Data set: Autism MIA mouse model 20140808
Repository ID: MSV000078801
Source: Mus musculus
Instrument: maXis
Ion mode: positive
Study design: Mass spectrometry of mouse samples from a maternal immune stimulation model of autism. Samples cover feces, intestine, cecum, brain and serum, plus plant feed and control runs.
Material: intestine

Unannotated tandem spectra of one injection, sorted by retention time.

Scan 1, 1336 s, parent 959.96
225.00 <0.37>
247.12 <0.35>
439.23 <0.33>
483.29 <0.31>
536.72 <0.27>
547.27 <0.39>
579.14 <0.36>
714.18 <0.29>
722.24 <0.30>
730.07 <0.28>
763.30 <0.33>
814.63 <0.35>
837.31 <0.34>
846.65 <0.28>
891.43 <0.33>
894.74 <0.30>
959.97 <1.00>
960.06 <0.28>

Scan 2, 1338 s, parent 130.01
50.75 <0.43>
50.96 <0.55>
71.97 <0.31>
88.48 <1.00>
88.50 <0.90>
107.34 <0.74>
116.93 <0.84>
118.00 <0.96>
118.92 <0.82>
120.93 <0.69>
130.01 <0.86>

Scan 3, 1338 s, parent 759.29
54.95 <0.29>
75.54 <0.29>
116.66 <0.29>
184.07 <0.37>
266.40 <0.40>
297.12 <0.77>
298.11 <0.35>
523.27 <0.32>
568.21 <0.32>
583.26 <0.78>
584.25 <0.47>
599.19 <0.35>
612.76 <0.34>
641.94 <0.32>
688.18 <0.29>
722.68 <0.40>
759.28 <1.00>
759.56 <0.29>

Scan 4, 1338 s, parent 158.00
57.29 <0.39>
88.95 <0.37>
106.96 <0.52>
106.99 <0.59>
115.97 <0.33>
115.99 <0.34>
120.94 <0.33>
120.97 <0.35>
124.96 <0.36>
124.97 <0.35>
124.99 <0.46>
125.48 <0.37>
129.43 <0.35>
133.98 <1.00>
134.48 <0.35>
134.99 <0.35>
139.56 <0.37>
142.99 <0.34>

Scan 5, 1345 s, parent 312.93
107.70 <0.52>
191.78 <0.40>
206.92 <0.38>
226.13 <0.38>
228.89 <0.38>
243.27 <0.44>
258.23 <0.38>
258.89 <0.49>
259.89 <0.38>
267.92 <0.46>
269.93 <0.48>
273.90 <0.38>
294.92 <1.00>
294.95 <0.55>
296.93 <0.39>
299.90 <0.51>
300.41 <0.42>
312.93 <0.47>

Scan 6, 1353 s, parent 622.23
163.11 <0.51>
185.04 <0.36>
199.16 <0.42>
251.90 <0.40>
368.88 <0.36>
377.60 <0.63>
446.34 <0.41>
554.30 <0.36>
555.51 <0.38>
558.25 <0.35>
576.24 <0.52>
578.24 <0.36>
583.34 <0.40>
594.26 <0.61>
595.22 <0.35>
612.24 <0.39>
615.81 <0.35>
622.23 <1.00>

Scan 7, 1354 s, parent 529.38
152.12 <0.30>
173.03 <0.32>
262.14 <0.37>
274.92 <0.30>
295.10 <0.30>
432.83 <0.34>
433.54 <0.32>
437.12 <0.41>
452.30 <0.41>
453.54 <0.30>
462.27 <0.48>
475.51 <0.33>
478.26 <0.32>
482.13 <0.31>
503.54 <0.34>
510.24 <0.31>
514.07 <0.33>
529.39 <1.00>

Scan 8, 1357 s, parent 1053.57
460.96 <0.16>
480.27 <0.18>
502.27 <0.14>
516.36 <0.16>
520.26 <0.31>
520.31 <0.16>
521.26 <0.17>
521.32 <0.17>
538.28 <1.00>
539.28 <0.18>
540.30 <0.16>
554.24 <0.16>
877.58 <0.15>
908.67 <0.17>
968.77 <0.17>
983.78 <0.17>
1021.48 <0.15>
1053.57 <0.39>

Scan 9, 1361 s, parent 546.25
292.88 <0.48>
392.57 <0.41>
434.15 <0.38>
453.08 <0.43>
464.81 <0.42>
464.88 <0.58>
501.75 <0.48>
508.24 <0.38>
510.24 <1.00>
510.75 <0.40>
511.25 <0.47>
512.77 <0.51>
517.78 <0.42>
518.23 <0.47>
519.23 <0.47>
521.31 <0.40>
536.73 <0.41>
538.34 <0.46>

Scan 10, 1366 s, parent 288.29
106.09 <0.10>
121.72 <0.11>
153.04 <0.11>
163.97 <0.10>
220.93 <0.09>
233.91 <0.10>
237.91 <0.10>
243.43 <0.10>
245.57 <0.12>
248.74 <0.11>
254.95 <0.10>
265.08 <0.18>
270.06 <0.11>
271.92 <0.10>
274.07 <0.10>
286.24 <0.10>
288.29 <1.00>
288.65 <0.11>

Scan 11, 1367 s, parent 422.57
266.30 <0.39>
271.02 <0.36>
313.20 <1.00>
329.88 <0.42>
335.21 <0.38>
341.98 <0.37>
360.14 <0.49>
360.95 <0.48>
361.61 <0.50>
373.09 <0.48>
375.21 <0.45>
377.90 <0.47>
386.88 <0.39>
387.39 <0.36>
398.04 <0.39>
398.67 <0.45>
409.66 <0.39>
414.05 <0.42>

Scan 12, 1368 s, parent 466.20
135.00 <0.33>
224.11 <0.34>
227.09 <0.34>
237.10 <0.35>
253.14 <0.39>
319.25 <0.37>
321.10 <0.35>
359.87 <0.36>
378.35 <0.37>
386.29 <0.37>
388.85 <0.33>
391.15 <0.44>
393.03 <0.44>
399.85 <0.35>
404.10 <0.43>
404.87 <0.37>
446.16 <0.39>
466.19 <1.00>

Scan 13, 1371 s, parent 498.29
126.10 <0.46>
171.12 <0.41>
199.02 <0.40>
201.20 <0.39>
206.05 <0.43>
240.88 <0.40>
260.17 <0.39>
437.12 <0.43>
440.13 <0.43>
440.81 <0.52>
459.01 <0.44>
459.05 <0.69>
462.27 <0.43>
478.27 <0.64>
478.63 <0.40>
480.28 <1.00>
484.04 <0.52>
491.55 <0.43>

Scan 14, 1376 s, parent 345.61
167.13 <0.49>
266.09 <0.46>
274.54 <0.46>
282.97 <0.52>
296.63 <0.54>
302.11 <0.47>
313.60 <0.54>
313.74 <0.47>
318.44 <0.53>
318.54 <0.54>
321.90 <0.48>
322.61 <1.00>
323.10 <0.48>
327.60 <0.50>
331.61 <0.52>
336.62 <0.54>
338.61 <0.46>
345.61 <0.82>

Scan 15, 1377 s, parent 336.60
48.27 <0.30>
252.91 <0.26>
267.63 <0.28>
269.91 <0.27>
270.63 <0.29>
271.56 <0.27>
276.62 <1.00>
285.62 <0.27>
286.13 <0.36>
287.62 <0.26>
298.89 <0.28>
299.61 <0.26>
305.10 <0.28>
313.59 <0.29>
325.12 <0.28>
328.62 <0.29>
329.58 <0.29>
331.24 <0.35>

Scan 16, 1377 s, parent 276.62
134.94 <0.26>
136.99 <0.31>
161.10 <0.32>
173.13 <0.26>
192.05 <0.37>
198.93 <0.46>
198.96 <0.25>
212.92 <0.35>
216.95 <0.26>
226.10 <0.36>
231.93 <0.29>
234.95 <1.00>
235.95 <0.25>
236.98 <0.28>
248.98 <0.36>
254.05 <0.27>
257.97 <0.55>
260.91 <0.26>

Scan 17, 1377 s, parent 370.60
172.12 <0.50>
314.11 <0.41>
315.60 <0.40>
317.27 <0.42>
319.65 <0.46>
325.12 <0.54>
331.61 <0.68>
333.63 <0.48>
334.62 <0.40>
335.54 <0.41>
336.61 <0.95>
345.61 <1.00>
350.11 <0.40>
360.12 <0.44>
362.10 <0.41>
362.13 <0.44>
367.63 <0.53>
368.63 <0.40>

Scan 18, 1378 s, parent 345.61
237.91 <0.33>
242.11 <0.33>
253.11 <0.37>
262.14 <0.32>
277.12 <0.36>
286.59 <0.64>
296.60 <0.34>
300.11 <0.33>
305.40 <0.33>
308.90 <0.36>
313.60 <0.56>
314.10 <0.34>
322.61 <1.00>
323.12 <0.97>
323.61 <0.33>
327.59 <0.37>
331.61 <0.54>
345.62 <0.81>

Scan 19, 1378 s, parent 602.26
279.21 <0.73>
281.23 <0.47>
517.95 <0.54>
520.22 <0.48>
521.24 <0.60>
548.21 <0.56>
548.23 <0.88>
553.23 <0.54>
554.74 <0.48>
566.24 <0.49>
566.28 <1.00>
566.49 <0.47>
567.24 <0.45>
568.22 <0.51>
570.25 <0.85>
571.25 <0.82>
579.26 <0.49>
592.22 <0.68>

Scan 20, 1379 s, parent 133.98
75.81 <0.05>
106.97 <0.38>
116.93 <0.27>
124.98 <0.46>
125.48 <0.47>
131.96 <0.25>
133.98 <1.00>

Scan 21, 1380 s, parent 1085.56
347.26 <0.39>
363.26 <0.37>
478.27 <0.36>
479.26 <0.37>
514.29 <0.39>
516.21 <0.44>
518.25 <0.39>
540.34 <0.38>
554.28 <0.93>
554.33 <0.46>
555.26 <0.47>
577.30 <0.37>
729.25 <0.39>
919.10 <0.38>
920.38 <0.38>
1053.85 <0.47>
1085.54 <1.00>
1085.58 <0.43>

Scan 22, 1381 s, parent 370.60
141.08 <0.30>
208.91 <0.29>
252.93 <0.31>
304.60 <0.30>
310.84 <0.30>
313.61 <0.52>
314.60 <0.40>
322.60 <0.48>
323.10 <0.41>
324.61 <0.31>
331.62 <0.50>
336.60 <0.53>
344.94 <0.30>
345.61 <1.00>
345.66 <0.35>
346.11 <0.66>
354.89 <0.41>
370.59 <0.31>

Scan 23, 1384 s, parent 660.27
97.87 <0.34>
287.09 <0.25>
326.27 <0.25>
384.80 <0.23>
527.18 <0.29>
537.86 <0.25>
552.25 <0.30>
566.83 <0.32>
568.20 <0.28>
570.24 <1.00>
571.24 <0.63>
571.29 <0.34>
572.25 <0.29>
577.65 <0.29>
588.27 <0.27>
589.25 <0.28>
611.75 <0.35>
641.18 <0.30>

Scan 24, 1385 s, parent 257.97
45.36 <0.38>
121.10 <0.41>
138.93 <0.35>
196.91 <0.79>
201.04 <0.36>
205.10 <0.50>
216.93 <0.81>
216.96 <0.35>
218.92 <0.44>
219.93 <0.41>
226.69 <0.39>
234.94 <1.00>
236.92 <0.40>
236.95 <0.31>
243.92 <0.33>
250.97 <0.43>
257.96 <0.56>
258.12 <0.31>

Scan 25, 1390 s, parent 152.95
45.39 <0.32>
92.76 <0.35>
101.03 <0.54>
110.03 <0.37>
111.55 <0.45>
112.08 <0.35>
116.94 <0.43>
122.58 <0.58>
125.99 <0.35>
128.05 <0.32>
131.05 <0.32>
134.94 <0.31>
136.97 <0.31>
139.56 <1.00>
141.05 <0.40>
142.98 <0.41>
145.00 <0.28>
152.95 <0.60>

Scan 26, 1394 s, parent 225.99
117.96 <0.29>
122.97 <0.29>
137.96 <0.31>
138.97 <0.32>
155.63 <0.27>
156.97 <0.45>
166.96 <0.60>
170.96 <0.33>
183.12 <0.36>
184.97 <1.00>
189.08 <0.35>
190.96 <0.29>
191.95 <0.36>
200.11 <0.27>
201.44 <0.34>
211.95 <0.30>
214.98 <0.30>
220.95 <0.30>

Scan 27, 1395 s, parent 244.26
63.95 <0.26>
101.04 <0.27>
134.94 <0.24>
162.11 <0.30>
165.06 <0.26>
168.18 <0.30>
185.13 <0.27>
189.13 <0.28>
200.95 <0.25>
207.08 <0.25>
209.11 <0.29>
221.15 <0.28>
221.92 <0.25>
225.63 <0.26>
229.12 <0.36>
230.93 <0.34>
231.93 <0.24>
244.26 <1.00>

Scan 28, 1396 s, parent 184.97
101.95 <0.29>
115.98 <0.25>
124.97 <1.00>
125.47 <0.24>
129.32 <0.24>
133.53 <0.23>
133.98 <0.67>
138.99 <0.24>
139.56 <0.26>
142.89 <0.24>
142.98 <0.26>
145.10 <0.25>
151.53 <0.24>
154.96 <0.24>
161.46 <0.26>
163.11 <0.41>
172.96 <0.24>
182.47 <0.26>

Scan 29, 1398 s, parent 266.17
138.99 <0.32>
178.10 <0.42>
186.94 <0.37>
191.06 <0.34>
193.30 <0.38>
203.08 <0.35>
203.14 <0.38>
207.42 <0.32>
215.10 <0.34>
216.95 <0.38>
216.97 <0.36>
226.51 <0.38>
231.93 <0.41>
235.13 <0.37>
240.61 <0.46>
247.08 <0.41>
248.94 <0.47>
266.17 <1.00>

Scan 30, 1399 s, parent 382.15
61.22 <0.50>
62.67 <0.46>
121.07 <0.44>
134.04 <0.54>
145.10 <0.50>
182.06 <0.70>
183.05 <0.42>
250.11 <1.00>
252.11 <0.48>
259.06 <0.54>
264.98 <0.43>
284.71 <0.55>
293.73 <0.46>
347.23 <0.60>
353.55 <0.45>
356.13 <0.53>
359.62 <0.51>
382.17 <0.75>

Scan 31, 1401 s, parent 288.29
106.09 <0.19>
106.10 <0.20>
122.10 <0.19>
149.03 <0.25>
163.93 <0.24>
178.92 <0.20>
197.14 <0.21>
199.11 <0.22>
211.61 <0.23>
234.94 <0.26>
238.92 <0.22>
240.42 <0.22>
245.89 <0.21>
261.99 <0.22>
264.42 <0.31>
271.93 <0.19>
272.59 <0.21>
288.29 <1.00>

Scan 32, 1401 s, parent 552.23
184.08 <0.45>
246.13 <0.44>
375.12 <0.34>
383.83 <0.42>
391.08 <0.31>
392.02 <0.37>
403.57 <0.39>
431.20 <0.31>
450.35 <0.37>
462.19 <0.39>
487.17 <0.38>
498.97 <0.35>
500.24 <0.32>
505.80 <0.42>
519.02 <0.50>
537.00 <0.38>
552.24 <1.00>
552.31 <0.66>

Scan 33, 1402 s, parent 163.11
96.86 <0.33>
97.95 <0.31>
100.99 <0.32>
115.97 <0.37>
116.97 <0.46>
119.05 <0.32>
121.55 <0.41>
124.97 <0.34>
125.97 <0.38>
128.05 <0.32>
130.55 <0.66>
132.56 <0.43>
139.35 <0.33>
139.56 <1.00>
140.06 <0.39>
148.57 <0.42>
151.57 <0.33>
162.98 <0.41>

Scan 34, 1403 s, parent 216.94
94.09 <0.46>
114.96 <0.51>
123.98 <0.55>
128.98 <0.45>
134.94 <0.90>
157.52 <0.48>
157.95 <0.48>
167.04 <1.00>
173.93 <0.47>
175.01 <0.47>
179.95 <0.45>
183.44 <0.66>
188.10 <0.50>
191.93 <0.46>
194.94 <0.88>
196.03 <0.52>
196.42 <0.50>
210.46 <0.52>

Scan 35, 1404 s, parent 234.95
121.07 <0.49>
134.95 <0.53>
140.92 <0.48>
164.93 <0.97>
167.96 <0.58>
168.94 <0.50>
182.95 <0.48>
189.03 <0.50>
192.94 <0.67>
193.45 <0.56>
198.93 <0.58>
205.92 <0.57>
208.61 <0.49>
209.11 <0.57>
209.95 <0.52>
216.93 <0.55>
232.95 <0.49>
234.96 <1.00>

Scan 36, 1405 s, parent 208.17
100.99 <0.37>
113.96 <0.37>
123.97 <0.45>
124.03 <0.36>
140.96 <0.50>
157.95 <0.43>
170.96 <0.46>
174.99 <0.43>
175.95 <0.77>
179.93 <0.49>
182.98 <0.44>
183.96 <0.42>
184.96 <1.00>
191.95 <0.50>
194.49 <0.37>
194.60 <0.43>
197.02 <0.54>
204.98 <0.50>

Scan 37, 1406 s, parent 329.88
93.36 <0.77>
208.12 <1.00>
230.90 <0.71>
240.13 <0.98>
242.93 <0.75>
256.54 <0.87>
269.40 <0.71>
280.21 <0.71>
280.92 <0.80>
281.91 <0.84>
286.23 <0.82>
297.93 <0.85>
299.16 <0.89>
300.13 <0.74>
300.16 <0.90>
311.70 <0.85>
312.98 <0.92>
316.96 <0.72>

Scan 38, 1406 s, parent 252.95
93.06 <0.31>
116.36 <0.35>
136.08 <0.29>
158.01 <0.32>
194.91 <0.40>
197.97 <0.30>
207.02 <0.29>
210.59 <0.37>
214.94 <0.30>
216.93 <0.38>
220.93 <0.38>
225.49 <0.35>
228.94 <0.30>
232.93 <0.49>
234.95 <1.00>
235.95 <0.52>
237.96 <0.29>
252.96 <0.43>

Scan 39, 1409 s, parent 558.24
135.12 <0.31>
341.25 <0.33>
366.25 <0.35>
374.89 <0.42>
420.15 <0.29>
428.35 <0.40>
451.82 <0.36>
456.83 <0.29>
461.55 <0.39>
465.52 <0.48>
476.36 <0.31>
497.81 <0.29>
517.87 <0.40>
520.22 <0.28>
555.30 <0.29>
556.24 <0.34>
556.36 <0.29>
558.24 <1.00>

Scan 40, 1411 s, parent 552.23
147.16 <0.35>
249.11 <0.29>
340.26 <0.33>
389.14 <0.36>
456.32 <0.33>
458.94 <0.30>
492.88 <0.32>
499.49 <0.29>
502.34 <0.46>
510.04 <0.40>
512.99 <0.27>
523.66 <0.28>
527.27 <0.28>
534.20 <0.34>
536.26 <0.27>
544.25 <0.38>
548.80 <0.40>
552.23 <1.00>

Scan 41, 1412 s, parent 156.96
106.96 <0.21>
106.99 <0.55>
107.46 <0.21>
107.96 <0.49>
112.67 <0.24>
113.03 <0.24>
114.49 <0.24>
115.97 <0.34>
124.97 <0.38>
125.49 <0.22>
133.98 <1.00>
134.98 <0.29>
142.99 <0.65>
143.19 <0.21>
143.48 <0.24>
143.50 <0.23>
144.03 <0.25>
149.03 <0.25>

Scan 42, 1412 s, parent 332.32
142.94 <0.31>
191.60 <0.34>
225.08 <0.34>
239.92 <0.39>
243.36 <0.40>
278.44 <0.32>
279.06 <0.41>
281.66 <0.36>
287.56 <0.35>
297.90 <0.43>
302.88 <0.33>
303.06 <0.33>
307.90 <0.35>
312.56 <0.43>
316.11 <0.36>
316.25 <0.33>
328.49 <0.39>
332.32 <1.00>

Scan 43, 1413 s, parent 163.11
72.15 <0.14>
95.10 <0.15>
101.04 <0.15>
105.08 <0.14>
106.97 <0.26>
110.87 <0.15>
121.55 <0.24>
123.05 <0.16>
124.97 <0.31>
127.82 <0.13>
130.55 <0.28>
135.04 <0.14>
137.56 <0.13>
139.56 <1.00>
142.54 <0.14>
143.01 <0.16>
148.56 <0.28>
149.07 <0.17>

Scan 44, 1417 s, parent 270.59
146.99 <0.39>
168.98 <0.34>
172.98 <0.33>
190.03 <0.36>
212.93 <0.39>
215.94 <0.35>
226.57 <0.39>
228.89 <0.38>
231.58 <0.36>
234.57 <0.37>
236.24 <0.35>
243.91 <0.39>
248.17 <0.34>
253.07 <0.39>
254.13 <0.36>
256.93 <0.39>
261.58 <1.00>
270.59 <0.40>

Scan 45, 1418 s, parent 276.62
124.99 <0.34>
147.06 <0.37>
161.92 <0.41>
180.95 <0.39>
181.08 <0.40>
198.93 <1.00>
198.96 <0.36>
213.78 <0.35>
216.96 <0.56>
234.96 <0.62>
236.94 <0.34>
242.25 <0.44>
243.79 <0.38>
244.59 <0.48>
245.58 <0.35>
271.08 <0.41>
271.37 <0.38>
272.60 <0.38>

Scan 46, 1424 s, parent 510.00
144.52 <0.43>
188.08 <0.44>
279.21 <0.37>
335.24 <1.00>
342.15 <0.35>
427.10 <0.35>
429.11 <0.47>
444.80 <0.37>
453.92 <0.40>
457.96 <0.41>
464.73 <0.44>
465.11 <0.42>
468.50 <0.37>
469.81 <0.34>
474.37 <0.38>
490.66 <0.40>
495.75 <0.37>
496.27 <0.64>

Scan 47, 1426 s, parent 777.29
129.65 <0.32>
162.06 <0.57>
243.11 <0.30>
255.14 <0.30>
299.14 <1.00>
554.23 <0.47>
620.72 <0.36>
624.76 <0.31>
635.74 <0.38>
637.36 <0.59>
638.45 <0.38>
696.64 <0.50>
700.19 <0.33>
716.72 <0.29>
748.82 <0.24>
758.50 <0.31>
759.88 <0.39>
777.29 <0.27>

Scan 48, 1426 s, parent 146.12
53.52 <0.46>
69.14 <0.53>
78.60 <0.40>
97.95 <0.48>
100.11 <0.37>
101.12 <0.39>
103.95 <0.33>
105.95 <0.66>
115.97 <1.00>
121.97 <0.34>
121.98 <0.46>
123.96 <0.44>
124.97 <0.51>
125.47 <0.46>
133.57 <0.44>
133.98 <0.50>
134.48 <0.42>
144.49 <0.44>

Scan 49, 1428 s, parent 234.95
50.57 <0.46>
108.96 <0.40>
145.10 <0.61>
150.91 <0.54>
158.93 <0.38>
166.96 <0.49>
179.96 <0.39>
187.05 <0.47>
193.91 <0.35>
196.95 <0.40>
198.93 <0.78>
198.97 <0.42>
200.93 <0.59>
215.41 <0.37>
216.96 <0.40>
220.13 <0.42>
220.52 <0.38>
234.95 <1.00>

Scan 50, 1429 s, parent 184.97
95.82 <0.47>
97.96 <0.40>
127.10 <0.55>
133.99 <1.00>
134.98 <0.44>
136.95 <0.88>
140.49 <0.48>
143.00 <0.44>
144.00 <0.71>
145.95 <0.50>
148.93 <0.46>
154.97 <0.40>
156.98 <0.46>
158.05 <0.44>
163.11 <0.45>
163.96 <0.49>
174.99 <0.60>
184.97 <0.60>

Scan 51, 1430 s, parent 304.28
51.83 <0.42>
110.89 <0.32>
153.10 <0.31>
228.13 <0.36>
238.48 <0.39>
242.90 <0.35>
254.61 <0.31>
258.21 <0.34>
259.11 <0.45>
260.92 <0.37>
279.49 <0.41>
283.06 <0.36>
285.40 <0.35>
286.09 <0.40>
293.93 <0.39>
294.64 <0.36>
295.58 <0.40>
304.28 <1.00>

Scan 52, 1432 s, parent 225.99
66.35 <0.43>
101.95 <0.32>
115.13 <0.31>
120.95 <0.35>
134.37 <0.38>
136.59 <0.35>
144.00 <0.32>
146.41 <0.49>
146.98 <0.32>
156.97 <0.67>
159.03 <0.32>
184.97 <1.00>
185.00 <0.35>
185.97 <0.35>
191.94 <0.47>
199.92 <0.48>
203.63 <0.45>
209.97 <0.37>

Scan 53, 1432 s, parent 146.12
57.73 <0.42>
102.31 <0.37>
103.96 <0.61>
106.95 <0.41>
107.96 <0.41>
119.12 <0.45>
123.96 <0.72>
124.54 <0.48>
124.97 <0.42>
128.95 <0.40>
130.01 <0.42>
131.96 <1.00>
133.96 <0.86>
133.98 <0.93>
134.95 <0.41>
141.56 <0.46>
142.98 <0.47>
146.12 <0.75>

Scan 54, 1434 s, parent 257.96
91.15 <0.36>
96.47 <0.48>
127.84 <0.52>
134.98 <0.44>
163.12 <0.41>
191.89 <0.41>
198.92 <0.40>
198.93 <0.38>
216.93 <0.42>
217.48 <0.38>
218.92 <0.71>
223.92 <0.36>
224.16 <0.38>
227.04 <0.43>
232.94 <0.37>
234.95 <1.00>
235.94 <0.40>
258.27 <0.44>

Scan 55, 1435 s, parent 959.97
230.14 <0.26>
262.29 <0.05>
414.28 <0.25>
623.66 <0.22>
698.64 <0.35>
703.58 <0.24>
780.60 <0.28>
824.58 <0.36>
862.70 <0.28>
882.63 <0.24>
890.58 <0.32>
899.95 <0.44>
907.50 <0.26>
928.57 <0.23>
944.78 <0.22>
959.90 <0.30>
959.97 <1.00>
960.11 <0.35>

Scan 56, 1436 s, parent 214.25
124.98 <0.41>
128.99 <0.50>
134.95 <0.46>
137.97 <0.42>
143.49 <0.43>
166.97 <0.49>
167.05 <0.42>
171.47 <0.49>
173.47 <0.40>
174.97 <0.58>
177.97 <0.41>
192.38 <0.42>
192.91 <0.43>
193.95 <0.52>
195.05 <0.41>
197.96 <0.47>
211.46 <0.42>
214.25 <1.00>

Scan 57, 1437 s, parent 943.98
106.96 <0.05>
156.27 <0.05>
467.34 <0.26>
610.82 <0.27>
657.75 <0.25>
666.70 <0.28>
672.73 <0.17>
780.68 <0.21>
823.16 <0.37>
849.22 <0.24>
856.35 <0.27>
864.98 <0.12>
865.17 <0.21>
868.12 <0.21>
931.59 <0.32>
943.97 <1.00>
944.06 <0.31>
944.07 <0.26>

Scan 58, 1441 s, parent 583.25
224.16 <0.32>
253.18 <0.38>
259.06 <0.34>
297.12 <0.86>
298.13 <0.38>
299.14 <0.30>
369.14 <0.39>
393.15 <0.34>
410.85 <0.28>
430.04 <0.36>
451.22 <0.32>
498.26 <0.35>
521.79 <0.28>
549.95 <0.29>
568.09 <0.32>
577.71 <0.32>
581.28 <0.29>
583.25 <1.00>

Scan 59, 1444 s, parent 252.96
71.88 <0.38>
149.00 <0.33>
163.96 <0.30>
180.92 <0.33>
191.60 <0.33>
195.22 <0.43>
198.92 <0.38>
198.94 <0.31>
202.94 <0.32>
211.06 <0.35>
212.91 <0.37>
216.94 <0.50>
220.45 <0.35>
222.42 <0.34>
234.39 <0.33>
234.95 <1.00>
239.93 <0.34>
252.96 <0.31>

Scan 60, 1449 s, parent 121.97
94.49 <0.39>
107.07 <0.09>
116.93 <0.31>
118.96 <0.37>
121.97 <0.30>
122.09 <1.00>

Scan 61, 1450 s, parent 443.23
180.96 <0.12>
255.14 <0.13>
271.93 <0.12>
293.20 <0.13>
296.80 <0.13>
306.90 <0.12>
318.88 <0.13>
322.93 <0.12>
333.35 <0.13>
346.14 <0.17>
366.27 <0.12>
369.35 <0.14>
372.19 <0.13>
379.49 <0.15>
400.18 <0.14>
422.93 <0.12>
443.23 <1.00>
443.33 <0.13>

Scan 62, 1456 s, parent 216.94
97.10 <0.40>
157.97 <0.40>
158.53 <0.55>
167.04 <0.52>
168.06 <0.48>
174.99 <1.00>
175.95 <0.46>
188.95 <0.43>
193.05 <0.55>
193.54 <0.48>
193.97 <0.40>
194.95 <0.48>
195.61 <0.45>
195.95 <0.49>
203.09 <0.50>
204.47 <0.46>
206.03 <0.54>
217.11 <0.42>

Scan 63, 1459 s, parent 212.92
106.97 <0.26>
124.97 <0.28>
133.98 <0.50>
142.98 <0.44>
153.09 <0.31>
163.96 <1.00>
163.99 <0.32>
166.96 <0.27>
171.92 <0.27>
171.97 <0.35>
180.48 <0.30>
181.08 <0.30>
186.95 <0.28>
189.94 <0.29>
194.13 <0.27>
200.94 <0.29>
212.97 <0.27>
213.16 <0.26>

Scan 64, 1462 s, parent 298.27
49.93 <0.08>
64.28 <0.08>
107.09 <0.07>
109.09 <0.06>
180.96 <0.07>
182.27 <0.07>
194.91 <0.07>
209.19 <0.15>
232.97 <0.08>
239.24 <0.06>
248.88 <0.08>
251.29 <0.07>
255.86 <0.08>
262.25 <0.17>
277.61 <0.07>
280.26 <1.00>
281.26 <0.24>
298.07 <0.08>

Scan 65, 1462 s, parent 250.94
118.98 <0.31>
174.97 <0.27>
191.94 <0.47>
194.91 <0.27>
195.44 <0.26>
197.16 <0.28>
198.93 <0.37>
212.09 <0.34>
214.94 <0.28>
216.95 <0.39>
217.60 <0.27>
217.94 <0.28>
219.11 <0.30>
223.94 <0.25>
225.16 <0.30>
230.96 <0.25>
234.95 <1.00>
239.94 <0.27>

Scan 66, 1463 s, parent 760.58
88.20 <0.27>
123.82 <0.31>
137.13 <0.34>
146.98 <0.25>
184.07 <1.00>
205.35 <0.22>
459.78 <0.25>
475.16 <0.23>
478.31 <0.29>
597.25 <0.34>
601.92 <0.28>
603.64 <0.36>
624.56 <0.30>
703.22 <0.35>
714.09 <0.28>
758.58 <0.49>
760.46 <0.28>
760.61 <0.41>

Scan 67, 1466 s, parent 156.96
106.99 <0.32>
112.06 <0.40>
115.97 <0.28>
116.03 <0.33>
116.48 <0.35>
116.96 <0.33>
116.98 <0.54>
124.05 <0.31>
124.98 <0.35>
133.95 <0.27>
133.98 <0.38>
134.48 <0.86>
134.94 <0.34>
134.98 <0.35>
137.98 <0.35>
141.06 <0.33>
142.99 <1.00>
154.58 <0.28>

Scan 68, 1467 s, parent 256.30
101.95 <0.31>
133.98 <0.30>
142.95 <0.27>
154.06 <0.28>
165.44 <0.31>
185.91 <0.31>
195.91 <0.42>
198.94 <0.27>
204.41 <0.28>
208.47 <0.27>
216.93 <0.32>
217.99 <0.30>
223.12 <0.29>
232.14 <0.33>
234.94 <0.49>
236.61 <0.31>
236.95 <0.50>
256.30 <1.00>

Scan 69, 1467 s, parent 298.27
65.70 <0.11>
136.93 <0.13>
180.96 <0.11>
184.92 <0.14>
218.91 <0.11>
222.10 <0.13>
222.96 <0.12>
225.14 <0.12>
240.16 <0.11>
244.42 <0.13>
252.41 <0.12>
276.94 <0.11>
277.54 <0.14>
279.93 <0.11>
280.26 <1.00>
280.31 <0.11>
280.78 <0.11>
296.26 <0.12>

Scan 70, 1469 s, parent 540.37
109.10 <0.43>
122.03 <0.39>
199.14 <0.41>
201.17 <0.43>
225.17 <0.40>
363.31 <0.38>
426.83 <0.49>
491.40 <0.45>
498.49 <0.72>
500.98 <0.48>
504.26 <0.48>
507.51 <0.52>
508.03 <0.47>
518.99 <0.70>
522.36 <1.00>
523.34 <0.40>
536.23 <0.42>
540.38 <0.84>

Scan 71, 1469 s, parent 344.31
50.54 <0.29>
132.13 <0.26>
156.83 <0.30>
216.99 <0.31>
219.12 <0.28>
252.86 <0.29>
260.96 <0.26>
266.29 <1.00>
267.29 <0.28>
274.01 <0.25>
284.29 <0.28>
295.45 <0.25>
296.92 <0.26>
309.52 <0.25>
311.56 <0.31>
326.30 <0.37>
328.58 <0.35>
344.31 <0.74>

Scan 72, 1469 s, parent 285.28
45.35 <0.52>
89.33 <0.58>
89.92 <0.53>
104.07 <0.49>
175.06 <0.59>
178.93 <0.49>
212.92 <0.75>
222.64 <0.75>
237.15 <0.61>
255.41 <0.71>
262.11 <0.73>
262.91 <0.71>
263.90 <0.62>
267.82 <0.51>
268.26 <1.00>
268.34 <0.55>
272.42 <0.49>
278.21 <0.68>

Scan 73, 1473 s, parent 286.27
184.89 <0.21>
198.94 <0.24>
216.88 <0.24>
217.10 <0.24>
221.12 <0.23>
224.24 <0.22>
230.91 <0.24>
234.90 <0.22>
245.07 <0.20>
250.65 <0.22>
257.94 <0.23>
260.92 <0.24>
263.04 <0.32>
268.26 <0.96>
269.27 <0.58>
269.93 <0.42>
282.13 <0.24>
286.27 <1.00>

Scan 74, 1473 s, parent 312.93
66.47 <0.39>
83.85 <0.48>
106.05 <0.49>
162.02 <0.50>
230.92 <0.76>
242.92 <0.45>
246.93 <0.45>
271.57 <0.40>
272.42 <0.39>
273.90 <0.39>
276.90 <0.65>
290.97 <0.39>
291.90 <0.47>
294.91 <1.00>
295.91 <0.55>
296.31 <0.47>
300.41 <0.52>
309.05 <0.55>
